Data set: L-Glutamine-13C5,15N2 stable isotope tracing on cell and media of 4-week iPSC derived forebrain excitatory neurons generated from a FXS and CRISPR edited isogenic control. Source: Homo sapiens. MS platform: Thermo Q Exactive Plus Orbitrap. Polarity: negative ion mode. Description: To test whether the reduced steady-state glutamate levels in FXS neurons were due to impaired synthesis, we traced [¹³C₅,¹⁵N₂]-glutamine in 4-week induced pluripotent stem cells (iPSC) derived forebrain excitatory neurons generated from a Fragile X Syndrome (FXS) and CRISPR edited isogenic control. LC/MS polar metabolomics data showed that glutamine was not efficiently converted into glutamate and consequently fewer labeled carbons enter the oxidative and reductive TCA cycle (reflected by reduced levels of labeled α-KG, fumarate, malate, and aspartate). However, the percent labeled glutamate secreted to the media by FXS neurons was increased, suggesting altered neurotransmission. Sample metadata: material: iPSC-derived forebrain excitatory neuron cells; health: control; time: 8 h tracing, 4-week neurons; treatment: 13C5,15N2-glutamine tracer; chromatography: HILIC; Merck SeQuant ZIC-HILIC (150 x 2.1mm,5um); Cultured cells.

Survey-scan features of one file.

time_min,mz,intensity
7.51,106.980,1.2e5
7.51,641.157,1.2e5
7.51,424.127,1.1e5
7.51,269.213,1.0e5
7.51,185.154,8.7e4
7.52,480.117,3.8e5
7.52,251.097,1.9e5
7.52,479.121,1.2e5
7.52,599.172,1.1e5
7.54,87.007,6.2e5
7.54,323.079,3.6e5
7.54,72.008,2.6e5
7.54,206.103,2.4e5
7.54,378.073,2.3e5
7.54,531.205,2.2e5
7.54,126.055,1.8e5
7.54,257.819,1.0e5
7.54,368.125,9.8e4
7.54,322.083,9.7e4
7.54,280.069,9.2e4
7.54,255.823,8.9e4
7.54,286.070,8.9e4
7.54,568.205,3.8e5
7.54,251.090,3.2e5
7.54,571.218,1.1e5
7.54,539.191,1.1e5
7.56,117.019,5.3e5
7.56,230.105,4.3e5
7.56,229.084,3.5e5
7.56,240.089,3.3e5
7.56,219.089,2.8e5
7.56,146.046,2.7e5
7.56,172.070,2.7e5
7.56,264.101,2.5e5
7.56,227.105,2.3e5
7.56,227.069,2.2e5
7.56,273.111,1.9e5
7.56,249.089,1.8e5
7.56,259.095,1.7e5
7.56,278.117,1.6e5
7.56,224.058,1.6e5
7.56,268.096,1.5e5
7.56,176.065,1.5e5
7.56,227.094,1.5e5
7.56,283.095,1.5e5
7.56,226.109,1.5e5
7.56,187.098,1.5e5
7.56,296.127,1.5e5
7.56,270.100,1.4e5
7.56,297.111,1.4e5
7.56,245.079,1.4e5
7.56,287.127,1.3e5
7.56,279.101,1.3e5
7.56,254.116,1.3e5
7.56,156.066,1.3e5
7.56,141.066,1.3e5
7.56,260.116,1.2e5
7.56,270.111,1.2e5
7.56,292.096,1.2e5
7.56,253.121,1.2e5
7.56,269.080,1.2e5
7.56,309.122,1.2e5
7.56,886.291,1.2e5
7.56,285.111,1.1e5
7.56,226.084,1.1e5
7.56,151.070,1.0e5
7.56,260.079,1.0e5
7.56,261.111,9.9e4
7.56,308.127,9.9e4
7.56,263.106,9.6e4
7.56,161.058,9.6e4
7.56,298.143,9.5e4
7.56,213.186,9.2e4
7.56,225.078,9.2e4
7.56,265.121,8.9e4
7.56,232.120,8.9e4
7.56,518.203,4.9e5
7.56,246.062,1.5e5
7.58,98.060,4.6e5
7.58,128.071,3.8e5
7.58,84.044,2.9e5
7.58,70.026,2.1e5
7.58,131.047,1.6e5
7.58,135.011,1.5e5
7.59,636.230,1.6e5
7.61,302.086,7.5e5
7.61,460.168,5.3e5
7.61,140.071,2.5e5
7.61,231.089,1.3e5
7.61,136.039,9.7e4
7.61,538.145,9.1e4
7.61,424.164,2.5e5
7.61,438.143,1.6e5
7.61,605.181,1.3e5
7.63,129.091,2.7e5
7.63,171.102,1.8e5
7.63,430.157,1.7e5
7.63,115.058,1.3e5
7.63,238.084,1.2e5
7.63,233.068,1.1e5
7.63,284.127,1.0e5
7.63,279.956,1.1e5
7.65,117.020,5.8e5
7.65,120.019,5.0e5
7.65,193.072,3.9e5
7.65,147.030,3.7e5
7.65,172.035,3.7e5
7.65,241.084,3.5e5
7.65,107.037,3.4e5
7.65,188.093,3.2e5
7.65,170.046,3.1e5
7.65,115.029,3.0e5
7.65,162.030,3.0e5
7.65,223.074,2.7e5
7.65,220.084,2.7e5
7.65,190.062,2.6e5
7.65,147.055,2.6e5
7.65,172.051,2.5e5
7.65,118.004,2.5e5
7.65,186.067,2.4e5
7.65,197.083,2.4e5
7.65,180.077,2.3e5
7.65,149.054,2.2e5
7.65,293.010,2.2e5
7.65,180.041,2.1e5
7.65,234.099,2.1e5
7.65,271.095,2.1e5
7.65,181.051,2.1e5
7.65,148.062,2.1e5
7.65,217.084,2.0e5
7.65,273.111,1.9e5
7.65,149.082,1.9e5
7.65,192.077,1.9e5
7.65,167.057,1.8e5
7.65,123.067,1.8e5
7.65,164.057,1.6e5
7.65,187.073,1.6e5
7.65,174.041,1.5e5
7.65,103.039,1.5e5
7.65,239.069,1.4e5
7.65,276.101,1.3e5
7.65,233.104,1.3e5
7.65,670.200,1.2e5
7.65,247.084,1.1e5
7.65,256.121,1.1e5
7.65,226.084,1.0e5
7.65,234.063,9.8e4
7.65,251.069,9.4e4
7.65,247.095,9.0e4
7.68,141.016,2.0e5
7.68,157.086,1.4e5
7.68,126.019,1.3e5
7.68,233.043,1.2e5
7.68,125.071,1.1e5
7.68,535.182,2.9e5
7.70,72.992,7.6e5
7.70,72.008,4.5e5
7.70,235.076,4.2e5
7.70,307.085,2.7e5
7.70,170.996,1.9e5
7.70,294.111,1.9e5
7.70,106.980,1.7e5
7.70,86.032,1.6e5
7.70,242.068,1.5e5
7.70,205.052,1.3e5
7.70,253.121,1.2e5
7.70,265.085,1.2e5
7.70,256.084,1.2e5
7.70,299.127,9.5e4
7.72,122.063,3.2e5
7.72,91.021,3.0e5
7.72,292.104,2.1e5
7.72,357.124,1.5e5
7.72,302.128,1.5e5
7.72,123.008,1.4e5
7.72,165.030,1.2e5
7.72,292.141,1.1e5
7.72,221.154,1.0e5
7.73,617.220,9.3e4
7.75,94.003,5.9e5
7.75,200.053,2.2e5
7.75,305.104,2.1e5
7.75,458.152,1.5e5
7.75,365.090,9.1e4
7.77,169.097,3.0e5
7.77,139.984,2.9e5
7.77,180.077,2.1e5
7.77,119.047,1.6e5
7.77,143.070,1.5e5
7.77,241.121,1.1e5
7.77,533.153,1.0e5
7.78,508.199,1.6e5
7.79,306.101,6.3e5
7.79,246.076,4.0e5
7.79,366.119,3.3e5
7.79,94.040,2.3e5
7.79,217.084,2.3e5
7.79,144.019,2.1e5
7.79,219.089,1.9e5
7.79,367.087,1.8e5
